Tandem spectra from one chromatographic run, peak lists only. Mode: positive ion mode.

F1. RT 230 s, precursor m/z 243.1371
mass_to_charge: [88.952, 95.011, 120.983, 134.946, 141.009, 147.035, 150.970, 155.089, 167.949, 168.979, 171.022, 180.051, 180.985, 185.983, 186.999, 210.960, 229.113, 233.097, 243.134]
height: [2, 17, 3, 4, 5, 2, 4, 6, 2, 5, 8, 2, 6, 2, 4, 4, 4, 3, 100]

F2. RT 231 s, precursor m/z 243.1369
mass_to_charge: [84.959, 85.108, 86.004, 95.004, 97.016, 102.971, 104.012, 114.926, 122.942, 123.990, 125.016, 131.086, 168.987, 182.979, 186.996, 213.112, 221.060, 228.121, 243.139]
height: [17, 14, 7, 14, 11, 6, 16, 8, 7, 9, 12, 6, 9, 4, 8, 15, 12, 8, 100]

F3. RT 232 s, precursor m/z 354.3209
mass_to_charge: [71.031, 75.026, 77.004, 77.042, 79.021, 80.018, 83.076, 93.037, 95.017, 97.047, 97.100, 99.063, 107.053, 115.056, 117.069, 121.070, 147.086, 295.283, 313.296, 314.296, 331.306, 332.315]
height: [7, 29, 20, 14, 100, 11, 7, 18, 20, 13, 6, 12, 18, 11, 19, 6, 11, 6, 39, 12, 44, 13]

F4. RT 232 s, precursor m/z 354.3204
mass_to_charge: [75.026, 77.005, 79.021, 93.036, 94.035, 95.014, 97.031, 102.041, 103.057, 113.027, 113.079, 114.078, 117.073, 127.097, 131.092, 145.076, 146.113, 147.084, 295.281, 313.294, 314.295, 331.303]
height: [28, 17, 100, 34, 10, 33, 13, 13, 17, 14, 38, 12, 47, 10, 42, 11, 11, 25, 17, 52, 21, 68]

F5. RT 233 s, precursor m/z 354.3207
mass_to_charge: [77.007, 79.021, 93.035, 95.017, 99.061, 103.057, 107.053, 113.027, 113.081, 115.058, 117.076, 129.071, 131.092, 135.087, 145.105, 147.084, 257.224, 295.286, 313.293, 331.304, 332.310, 349.313]
height: [10, 100, 9, 29, 17, 7, 7, 8, 20, 10, 25, 8, 15, 14, 14, 18, 7, 13, 50, 65, 10, 10]

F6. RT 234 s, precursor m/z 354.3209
mass_to_charge: [75.024, 77.003, 77.036, 79.021, 80.023, 81.001, 93.038, 95.015, 97.035, 102.034, 103.055, 107.053, 113.078, 117.075, 131.089, 217.987, 295.280, 313.293, 331.303, 332.310, 349.316, 354.325]
height: [11, 9, 15, 100, 5, 5, 17, 18, 19, 5, 5, 6, 7, 22, 5, 5, 14, 30, 40, 13, 5, 10]

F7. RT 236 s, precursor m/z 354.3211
mass_to_charge: [77.007, 79.020, 85.046, 93.037, 95.017, 97.045, 99.063, 101.045, 117.073, 131.089, 135.085, 143.089, 147.086, 197.172, 267.251, 285.272, 295.280, 313.294, 331.306, 332.315, 349.319, 354.321]
height: [26, 61, 10, 20, 21, 9, 10, 10, 83, 24, 14, 9, 32, 10, 12, 15, 38, 93, 100, 13, 25, 10]

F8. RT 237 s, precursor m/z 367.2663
mass_to_charge: [83.032, 130.079, 137.053, 141.070, 155.020, 158.095, 170.977, 171.012, 185.922, 202.016, 202.084, 213.108, 214.993, 217.070, 241.966, 248.989, 307.136, 339.223, 345.195, 349.263, 356.235, 367.265]
height: [5, 3, 5, 2, 5, 3, 4, 10, 3, 4, 2, 3, 6, 2, 4, 3, 2, 4, 5, 7, 4, 100]

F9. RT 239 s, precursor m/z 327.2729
mass_to_charge: [75.024, 77.003, 79.019, 83.088, 94.937, 95.016, 96.016, 98.030, 109.027, 111.116, 113.028, 129.073, 145.077, 149.057, 167.125, 188.926, 193.022, 249.263, 289.217, 309.267, 310.312, 327.273]
height: [9, 45, 38, 7, 8, 93, 16, 7, 8, 6, 31, 6, 10, 6, 6, 10, 6, 15, 6, 19, 98, 100]

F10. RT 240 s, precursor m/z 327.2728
mass_to_charge: [77.005, 78.006, 79.020, 93.038, 95.016, 95.085, 97.048, 100.028, 109.034, 113.030, 123.120, 129.078, 135.084, 173.090, 187.935, 203.144, 229.166, 281.238, 309.259, 310.263, 310.316, 327.269]
height: [99, 5, 9, 6, 100, 7, 7, 5, 8, 43, 6, 6, 7, 5, 6, 5, 6, 6, 10, 11, 20, 79]

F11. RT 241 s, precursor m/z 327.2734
mass_to_charge: [77.005, 77.041, 78.004, 79.019, 95.017, 95.085, 97.047, 107.056, 109.033, 113.026, 148.080, 155.087, 159.091, 179.087, 245.228, 291.244, 299.246, 309.263, 310.257, 310.308, 311.302, 327.276]
height: [53, 4, 6, 12, 100, 4, 6, 14, 6, 16, 5, 4, 5, 4, 7, 4, 4, 6, 4, 5, 8, 48]

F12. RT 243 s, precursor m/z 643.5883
mass_to_charge: [121.013, 137.010, 138.991, 139.027, 153.004, 155.020, 157.022, 170.981, 171.015, 172.013, 173.013, 189.028, 391.308, 392.314, 407.298, 643.593]
height: [9, 14, 2, 4, 23, 36, 3, 3, 100, 11, 5, 4, 34, 12, 4, 58]

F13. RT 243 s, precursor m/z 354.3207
mass_to_charge: [77.003, 77.040, 79.021, 80.021, 93.039, 95.018, 97.032, 97.048, 99.064, 113.079, 117.074, 131.089, 135.082, 147.084, 235.242, 247.207, 295.283, 313.292, 314.300, 331.304, 332.307, 349.315]
height: [18, 12, 100, 10, 29, 30, 11, 11, 15, 14, 41, 25, 27, 26, 9, 12, 20, 82, 12, 96, 14, 20]

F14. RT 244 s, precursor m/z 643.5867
mass_to_charge: [121.015, 137.009, 139.025, 153.004, 154.006, 155.019, 156.019, 157.002, 170.984, 171.015, 172.015, 173.028, 189.027, 391.310, 392.310, 393.299, 625.589, 643.593]
height: [11, 22, 12, 26, 5, 33, 5, 5, 2, 100, 10, 4, 3, 35, 7, 3, 2, 63]

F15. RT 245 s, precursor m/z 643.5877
mass_to_charge: [121.014, 137.009, 138.011, 139.025, 153.006, 154.007, 155.020, 156.021, 156.999, 171.015, 172.016, 173.012, 391.308, 392.308, 407.299, 625.588, 643.590]
height: [7, 25, 3, 5, 21, 3, 36, 4, 5, 100, 8, 5, 25, 5, 2, 2, 51]

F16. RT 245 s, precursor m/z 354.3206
mass_to_charge: [75.026, 77.005, 79.021, 83.086, 85.046, 93.037, 95.016, 97.033, 98.052, 99.061, 117.075, 127.094, 131.087, 145.104, 147.085, 149.099, 295.277, 313.293, 331.305, 332.303, 349.311, 354.317]
height: [19, 13, 95, 10, 11, 15, 29, 15, 11, 14, 24, 13, 12, 12, 16, 12, 26, 100, 99, 10, 13, 12]

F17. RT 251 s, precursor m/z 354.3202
mass_to_charge: [75.027, 77.005, 79.021, 85.045, 93.038, 95.016, 97.032, 99.065, 101.041, 113.080, 115.061, 117.073, 118.075, 131.089, 145.107, 147.087, 245.227, 295.286, 313.294, 331.303, 332.306, 349.314]
height: [12, 26, 100, 13, 14, 21, 10, 11, 5, 11, 9, 23, 6, 16, 6, 10, 8, 16, 41, 49, 8, 6]

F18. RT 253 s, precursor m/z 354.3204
mass_to_charge: [75.026, 77.004, 77.042, 79.020, 80.021, 93.037, 95.018, 97.032, 97.047, 99.063, 113.080, 115.056, 117.074, 131.091, 147.084, 149.103, 295.281, 313.294, 331.305, 332.306, 349.320, 354.325]
height: [10, 13, 10, 100, 8, 14, 28, 18, 9, 18, 9, 10, 23, 16, 19, 10, 12, 51, 51, 17, 10, 8]

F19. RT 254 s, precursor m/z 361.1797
mass_to_charge: [77.001, 81.046, 91.056, 95.015, 105.035, 113.029, 123.015, 128.058, 168.982, 185.094, 192.087, 199.073, 204.169, 214.011, 237.940, 269.307, 285.192, 327.271, 330.156, 333.211, 343.243, 361.179]
height: [4, 2, 6, 4, 2, 2, 2, 3, 2, 2, 2, 4, 2, 2, 3, 2, 2, 15, 2, 2, 4, 100]

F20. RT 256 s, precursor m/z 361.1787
mass_to_charge: [77.005, 91.056, 95.016, 95.097, 96.019, 96.995, 98.987, 103.055, 105.039, 130.999, 155.010, 157.066, 163.078, 168.089, 205.078, 208.126, 210.052, 281.251, 283.084, 327.272, 343.268, 361.180]
height: [7, 6, 11, 4, 4, 4, 2, 2, 3, 2, 3, 3, 2, 3, 3, 3, 2, 1, 2, 28, 3, 100]

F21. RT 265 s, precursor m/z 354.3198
mass_to_charge: [75.026, 77.005, 79.021, 93.038, 95.016, 97.031, 97.048, 99.065, 111.063, 113.029, 115.059, 117.073, 118.075, 129.075, 131.092, 135.083, 147.087, 149.102, 313.292, 331.307, 349.313, 354.323]
height: [12, 8, 100, 24, 36, 10, 16, 10, 8, 10, 9, 26, 8, 12, 10, 12, 14, 10, 49, 44, 9, 9]

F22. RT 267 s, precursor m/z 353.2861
mass_to_charge: [77.005, 79.020, 93.036, 95.015, 97.035, 99.062, 103.057, 113.025, 113.078, 117.073, 118.076, 125.061, 131.090, 135.058, 145.105, 147.086, 153.091, 153.110, 295.284, 313.291, 331.302, 349.318]
height: [30, 100, 33, 50, 14, 21, 22, 12, 18, 27, 14, 14, 56, 14, 19, 18, 11, 12, 23, 62, 81, 13]

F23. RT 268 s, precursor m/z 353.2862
mass_to_charge: [75.026, 77.006, 79.021, 81.001, 81.069, 85.047, 93.039, 95.016, 97.044, 99.064, 113.024, 113.078, 115.058, 117.075, 129.072, 131.091, 135.084, 147.081, 295.285, 313.294, 331.301, 349.314]
height: [19, 24, 100, 5, 6, 7, 17, 26, 21, 18, 5, 10, 5, 26, 11, 15, 10, 13, 7, 31, 41, 7]

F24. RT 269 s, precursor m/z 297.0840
mass_to_charge: [73.047, 74.044, 89.039, 91.056, 159.185, 161.101, 176.987, 207.034, 209.012, 223.018, 225.044, 226.043, 227.006, 229.007, 247.012, 252.988, 265.018, 266.951, 267.001, 267.998, 281.057, 283.030]
height: [30, 9, 13, 16, 9, 10, 9, 11, 23, 10, 39, 14, 10, 9, 15, 16, 15, 15, 100, 25, 26, 68]

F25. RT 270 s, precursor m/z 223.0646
mass_to_charge: [73.050, 77.035, 88.976, 105.044, 112.939, 114.949, 117.946, 137.015, 138.071, 139.009, 151.150, 158.978, 169.036, 171.021, 177.957, 189.027, 196.000, 198.984, 207.033, 208.987, 209.014, 216.965]
height: [55, 68, 44, 49, 93, 85, 48, 55, 53, 57, 59, 55, 100, 43, 39, 48, 46, 85, 93, 51, 59, 44]

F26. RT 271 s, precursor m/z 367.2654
mass_to_charge: [91.054, 117.038, 121.104, 128.972, 160.117, 160.975, 169.019, 169.068, 177.005, 197.062, 223.076, 229.058, 241.086, 251.087, 252.105, 252.974, 268.995, 285.031, 291.236, 326.878, 349.246, 367.269]
height: [3, 2, 3, 2, 2, 3, 2, 2, 4, 2, 3, 2, 2, 2, 3, 2, 2, 2, 4, 2, 2, 100]

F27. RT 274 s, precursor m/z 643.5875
mass_to_charge: [121.014, 137.008, 138.013, 139.025, 153.004, 155.020, 156.023, 156.999, 171.015, 172.015, 173.015, 189.026, 391.309, 392.310, 393.307, 407.292, 643.593]
height: [9, 15, 3, 7, 21, 35, 4, 9, 100, 12, 6, 3, 36, 11, 3, 2, 55]

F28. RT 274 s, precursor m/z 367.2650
mass_to_charge: [169.035, 197.059, 204.095, 221.170, 228.086, 234.977, 301.083, 349.248, 365.114, 367.266]
height: [8, 4, 7, 11, 4, 6, 6, 6, 9, 100]

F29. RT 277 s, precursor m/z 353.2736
mass_to_charge: [75.025, 77.007, 77.042, 79.020, 93.039, 95.015, 97.047, 99.062, 101.043, 102.037, 103.063, 113.027, 117.074, 118.081, 135.083, 141.109, 145.066, 145.140, 285.262, 313.295, 331.304, 349.307]
height: [23, 21, 7, 100, 23, 31, 6, 19, 6, 9, 11, 11, 29, 5, 5, 5, 8, 5, 5, 33, 45, 5]

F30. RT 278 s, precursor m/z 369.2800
mass_to_charge: [73.038, 91.056, 93.072, 138.094, 156.174, 173.120, 175.010, 176.985, 225.048, 249.180, 250.990, 256.107, 258.955, 266.976, 268.267, 280.181, 283.027, 299.056, 324.975, 327.161]
height: [65, 89, 77, 78, 83, 80, 90, 59, 58, 80, 72, 51, 61, 70, 100, 57, 58, 82, 48, 76]

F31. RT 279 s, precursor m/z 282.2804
mass_to_charge: [77.040, 79.032, 79.053, 81.070, 83.086, 86.066, 93.049, 95.085, 96.094, 107.090, 112.107, 114.095, 121.101, 123.116, 128.114, 135.117, 142.124, 149.130, 163.152, 181.153, 226.224, 265.252]
height: [32, 32, 32, 81, 62, 71, 26, 34, 29, 39, 29, 48, 63, 33, 36, 100, 26, 34, 49, 28, 26, 34]

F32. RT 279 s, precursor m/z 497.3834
mass_to_charge: [85.103, 110.107, 115.075, 135.050, 135.114, 142.125, 155.020, 171.016, 177.111, 231.879, 233.133, 274.983, 285.155, 295.113, 311.200, 348.983, 363.146, 381.332, 441.221, 479.272, 479.377, 497.387]
height: [3, 3, 2, 3, 3, 2, 2, 8, 2, 4, 3, 4, 3, 3, 2, 2, 2, 3, 2, 4, 2, 100]

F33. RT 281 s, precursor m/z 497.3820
mass_to_charge: [71.050, 89.059, 133.088, 137.013, 138.058, 138.986, 163.026, 171.015, 177.114, 200.985, 217.962, 223.113, 256.264, 271.995, 283.179, 305.180, 319.704, 323.104, 342.811, 393.288, 476.419, 497.385]
height: [4, 4, 6, 10, 3, 4, 4, 19, 6, 3, 3, 7, 3, 3, 9, 3, 3, 3, 3, 4, 3, 100]

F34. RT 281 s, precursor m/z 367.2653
mass_to_charge: [95.091, 149.002, 184.887, 193.124, 203.026, 204.074, 254.068, 264.914, 271.973, 307.172, 316.228, 367.264]
height: [9, 8, 6, 6, 6, 6, 11, 6, 5, 12, 7, 100]

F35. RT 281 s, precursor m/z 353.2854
mass_to_charge: [73.045, 75.026, 77.003, 77.042, 79.021, 93.038, 95.015, 97.032, 99.065, 101.039, 113.027, 117.073, 131.089, 135.086, 145.108, 147.083, 173.133, 285.255, 295.285, 313.297, 331.308, 349.313]
height: [5, 11, 12, 11, 100, 19, 26, 18, 8, 5, 5, 16, 8, 12, 8, 9, 7, 4, 11, 21, 18, 7]

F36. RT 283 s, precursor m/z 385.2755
mass_to_charge: [74.041, 113.997, 114.012, 124.063, 143.013, 144.016, 157.033, 167.105, 171.017, 211.086, 227.129, 246.245, 251.104, 256.161, 271.141, 293.141, 301.026, 312.164, 350.208, 353.134, 378.226, 385.270]
height: [9, 5, 7, 5, 100, 20, 5, 8, 5, 7, 5, 5, 6, 5, 6, 5, 6, 7, 6, 6, 5, 30]

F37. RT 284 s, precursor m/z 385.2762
mass_to_charge: [75.025, 83.044, 89.003, 109.035, 112.970, 128.111, 143.013, 144.017, 157.007, 157.108, 171.015, 179.036, 185.144, 200.951, 213.092, 246.227, 250.235, 253.115, 255.178, 325.884, 367.224, 368.386]
height: [11, 13, 14, 7, 8, 7, 100, 9, 10, 15, 10, 8, 10, 17, 8, 9, 12, 8, 9, 8, 7, 8]

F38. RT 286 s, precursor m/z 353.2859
mass_to_charge: [73.047, 75.025, 77.006, 79.021, 80.997, 91.058, 93.036, 95.017, 97.032, 99.061, 103.054, 113.076, 117.070, 131.093, 143.083, 147.085, 205.163, 243.219, 295.285, 313.297, 331.307, 349.312]
height: [12, 24, 15, 100, 9, 13, 14, 21, 16, 22, 11, 9, 32, 19, 9, 20, 10, 9, 16, 45, 52, 12]

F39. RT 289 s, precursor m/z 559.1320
mass_to_charge: [91.060, 105.047, 149.056, 191.094, 212.127, 213.861, 214.000, 216.021, 223.783, 227.044, 228.038, 247.197, 299.064, 300.060, 303.285, 328.144, 381.768, 417.210, 471.246, 479.330, 546.569, 559.135]
height: [2, 1, 1, 1, 1, 1, 2, 1, 1, 2, 1, 2, 1, 1, 1, 1, 1, 2, 1, 1, 1, 100]

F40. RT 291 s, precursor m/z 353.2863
mass_to_charge: [75.025, 77.008, 79.020, 80.024, 93.037, 95.017, 97.031, 99.063, 101.041, 103.059, 107.050, 113.078, 117.070, 121.068, 129.073, 131.090, 147.085, 151.160, 295.284, 311.272, 313.293, 331.303]
height: [9, 13, 100, 8, 46, 11, 14, 15, 13, 11, 14, 9, 36, 10, 11, 13, 23, 10, 10, 9, 36, 68]

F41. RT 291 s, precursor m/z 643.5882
mass_to_charge: [121.015, 137.009, 138.008, 139.026, 153.004, 154.004, 155.020, 156.021, 156.999, 171.015, 172.015, 173.012, 189.022, 391.307, 392.310, 393.304, 643.591]
height: [12, 28, 3, 6, 34, 2, 45, 5, 5, 100, 12, 5, 3, 30, 7, 2, 49]

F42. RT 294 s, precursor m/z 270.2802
mass_to_charge: [83.029, 87.926, 187.101, 265.061, 270.282]
height: [6, 5, 9, 4, 100]

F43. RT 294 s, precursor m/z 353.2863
mass_to_charge: [75.026, 77.006, 79.021, 80.024, 93.037, 95.015, 97.033, 97.049, 99.063, 101.043, 103.057, 111.063, 117.073, 131.091, 135.081, 149.106, 161.100, 222.047, 295.284, 313.294, 331.306, 349.310]
height: [22, 16, 100, 10, 18, 14, 14, 8, 32, 10, 7, 12, 25, 17, 9, 11, 8, 8, 23, 27, 35, 11]

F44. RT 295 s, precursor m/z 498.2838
mass_to_charge: [133.993, 147.011, 153.004, 155.020, 157.000, 171.013, 173.029, 217.148, 238.158, 273.149, 274.083, 372.050, 441.217, 442.180, 442.224, 443.215, 457.346, 459.236, 475.404, 493.682, 496.720, 498.285]
height: [1, 1, 3, 4, 1, 3, 2, 1, 1, 2, 1, 1, 16, 1, 14, 2, 2, 3, 1, 1, 2, 100]

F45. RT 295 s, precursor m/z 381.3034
mass_to_charge: [117.073, 129.045, 131.001, 148.018, 149.009, 170.942, 174.899, 185.020, 185.076, 190.930, 195.978, 208.993, 300.026, 321.126, 358.098]
height: [45, 100, 83, 34, 70, 65, 32, 42, 38, 59, 28, 39, 70, 60, 37]

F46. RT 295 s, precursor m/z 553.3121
mass_to_charge: [79.020, 91.051, 95.087, 97.102, 147.120, 223.067, 225.046, 227.201, 240.788, 250.984, 251.046, 252.053, 269.050, 307.109, 308.125, 363.175, 364.176, 419.236, 420.242, 475.302, 476.298, 541.840]
height: [8, 3, 3, 3, 10, 3, 15, 3, 4, 3, 98, 13, 4, 83, 9, 100, 25, 65, 19, 42, 6, 6]

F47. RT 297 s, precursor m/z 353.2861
mass_to_charge: [75.026, 77.006, 77.043, 79.021, 93.035, 95.015, 97.032, 99.065, 113.029, 117.076, 127.057, 131.087, 161.102, 175.002, 186.889, 231.212, 245.238, 293.096, 295.285, 313.290, 331.305, 353.288]
height: [29, 13, 12, 85, 32, 58, 50, 29, 20, 50, 11, 17, 11, 9, 10, 10, 12, 11, 51, 81, 100, 34]

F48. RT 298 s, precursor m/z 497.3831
mass_to_charge: [104.012, 106.078, 121.015, 124.015, 140.069, 153.000, 164.978, 171.017, 191.997, 229.882, 231.133, 324.151, 395.225, 427.323, 441.041, 441.215, 442.223, 443.230, 461.793, 479.177, 479.272, 497.386]
height: [2, 1, 2, 2, 11, 2, 2, 11, 3, 2, 3, 2, 2, 1, 2, 12, 4, 3, 1, 1, 2, 100]

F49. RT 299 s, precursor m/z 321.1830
mass_to_charge: [91.054, 95.092, 104.051, 105.058, 122.059, 136.076, 141.071, 144.081, 145.089, 152.063, 153.070, 155.064, 155.089, 160.112, 165.072, 167.087, 179.089, 180.080, 181.087, 196.112, 214.125, 321.185]
height: [79, 11, 10, 19, 8, 16, 15, 7, 12, 12, 9, 7, 45, 15, 22, 12, 15, 26, 8, 100, 12, 9]

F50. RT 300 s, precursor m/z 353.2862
mass_to_charge: [75.028, 77.006, 79.021, 80.018, 83.085, 93.038, 95.016, 95.055, 97.046, 99.065, 103.061, 111.118, 113.026, 117.074, 118.075, 129.075, 135.084, 145.105, 147.083, 203.186, 313.291, 331.304]
height: [12, 10, 100, 9, 7, 7, 10, 11, 15, 17, 8, 7, 10, 22, 14, 12, 9, 8, 7, 8, 20, 37]

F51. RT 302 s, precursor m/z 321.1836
mass_to_charge: [78.052, 91.054, 92.058, 104.051, 105.061, 115.051, 128.062, 136.076, 141.071, 145.092, 152.063, 153.069, 155.083, 160.112, 165.069, 167.085, 180.082, 181.091, 195.106, 196.112, 197.117, 214.130]
height: [6, 100, 5, 10, 6, 9, 8, 27, 21, 8, 7, 16, 21, 13, 23, 18, 33, 14, 6, 64, 7, 9]

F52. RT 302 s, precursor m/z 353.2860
mass_to_charge: [77.006, 79.020, 81.000, 85.047, 89.042, 93.039, 95.017, 97.032, 98.021, 103.057, 115.057, 117.074, 131.092, 135.083, 147.082, 157.107, 167.109, 177.132, 295.277, 313.293, 331.305, 349.320]
height: [18, 100, 11, 14, 7, 10, 59, 16, 8, 16, 15, 44, 10, 6, 9, 7, 9, 6, 7, 35, 41, 11]

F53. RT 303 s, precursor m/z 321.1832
mass_to_charge: [91.056, 104.049, 105.056, 115.056, 128.064, 136.078, 141.072, 145.088, 150.095, 153.070, 155.084, 158.101, 160.111, 165.069, 166.072, 167.088, 180.076, 194.106, 196.112, 197.119, 224.118, 228.118]
height: [85, 16, 7, 14, 10, 32, 13, 19, 9, 16, 30, 14, 39, 16, 8, 23, 7, 10, 100, 8, 19, 9]

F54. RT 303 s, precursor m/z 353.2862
mass_to_charge: [75.025, 77.004, 77.041, 78.985, 79.020, 80.020, 95.015, 97.027, 97.044, 99.061, 103.058, 113.083, 117.075, 132.095, 135.082, 140.087, 225.247, 268.976, 295.283, 313.294, 331.303, 349.304]
height: [44, 12, 33, 12, 100, 14, 32, 27, 18, 12, 12, 10, 71, 11, 21, 9, 9, 12, 17, 64, 53, 9]

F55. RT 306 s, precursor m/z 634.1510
mass_to_charge: [167.060, 225.059, 226.058, 227.041, 228.046, 287.015, 289.010, 359.076, 360.070, 634.155]
height: [1, 1, 1, 1, 1, 1, 1, 1, 1, 100]

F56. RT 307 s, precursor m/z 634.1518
mass_to_charge: [123.035, 131.006, 150.048, 177.113, 225.031, 226.035, 227.023, 264.110, 283.171, 302.050, 326.254, 363.187, 370.006, 375.097, 379.075, 448.265, 451.019, 471.389, 474.035, 619.054, 632.536, 634.151]
height: [2, 2, 2, 2, 2, 5, 2, 2, 3, 2, 2, 2, 3, 2, 2, 3, 3, 2, 3, 3, 3, 100]

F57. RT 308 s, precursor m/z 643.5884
mass_to_charge: [121.014, 137.009, 138.009, 139.027, 153.004, 154.006, 155.021, 156.021, 156.998, 171.014, 172.015, 173.013, 173.026, 189.026, 391.308, 392.312, 643.591]
height: [9, 20, 2, 6, 27, 4, 38, 3, 4, 100, 10, 2, 2, 2, 22, 6, 46]

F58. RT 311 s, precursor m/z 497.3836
mass_to_charge: [73.028, 119.062, 137.004, 139.023, 150.137, 154.992, 155.020, 171.015, 181.090, 198.936, 214.117, 223.092, 235.247, 239.113, 283.108, 321.734, 391.308, 415.876, 441.216, 442.223, 475.281, 497.386]
height: [1, 2, 3, 2, 2, 4, 4, 22, 2, 2, 2, 2, 2, 2, 2, 2, 7, 2, 4, 2, 2, 100]

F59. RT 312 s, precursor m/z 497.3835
mass_to_charge: [103.039, 137.010, 139.029, 140.025, 155.022, 171.013, 176.069, 182.989, 185.024, 193.089, 193.197, 223.089, 223.123, 239.120, 375.289, 391.308, 396.136, 413.105, 423.205, 461.296, 475.404, 497.387]
height: [3, 14, 2, 2, 15, 14, 2, 2, 3, 3, 2, 2, 2, 3, 2, 9, 2, 2, 2, 2, 5, 100]

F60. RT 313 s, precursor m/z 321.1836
mass_to_charge: [91.054, 105.057, 108.063, 121.053, 129.071, 136.075, 137.085, 141.070, 152.064, 153.072, 155.087, 160.111, 166.059, 166.073, 167.050, 167.088, 168.088, 180.079, 181.088, 182.086, 196.113, 307.157]
height: [94, 16, 6, 6, 10, 22, 8, 10, 9, 7, 6, 15, 7, 7, 6, 27, 10, 12, 20, 6, 100, 5]

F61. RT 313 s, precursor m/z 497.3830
mass_to_charge: [104.111, 121.013, 131.990, 137.009, 152.971, 153.001, 155.025, 155.067, 171.015, 172.114, 187.863, 200.900, 239.117, 272.239, 281.244, 329.170, 357.151, 391.310, 463.395, 475.405, 479.400, 497.386]
height: [3, 7, 2, 9, 2, 4, 4, 1, 15, 2, 2, 3, 3, 2, 2, 2, 2, 3, 2, 5, 2, 100]

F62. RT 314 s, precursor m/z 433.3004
mass_to_charge: [178.999, 180.981, 194.994, 196.982, 197.012, 198.992, 210.994, 213.007, 214.010, 214.989, 215.986, 217.003, 229.004, 229.999, 231.019, 232.998, 247.015, 248.986, 267.089, 281.103, 283.089, 433.302]
height: [22, 24, 43, 16, 100, 54, 13, 95, 25, 74, 13, 25, 72, 19, 26, 26, 59, 11, 32, 19, 19, 74]

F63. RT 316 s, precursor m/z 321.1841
mass_to_charge: [91.054, 104.049, 105.055, 109.062, 121.053, 136.076, 137.136, 145.089, 152.060, 153.072, 153.970, 155.063, 155.086, 160.114, 165.069, 167.088, 179.084, 180.085, 181.089, 196.114, 197.122, 224.119]
height: [100, 10, 23, 9, 12, 15, 10, 36, 7, 9, 8, 14, 26, 18, 20, 31, 16, 13, 26, 86, 10, 8]

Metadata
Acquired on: Maxis II HD Bruker q-TOF
Run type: blank
Dataset: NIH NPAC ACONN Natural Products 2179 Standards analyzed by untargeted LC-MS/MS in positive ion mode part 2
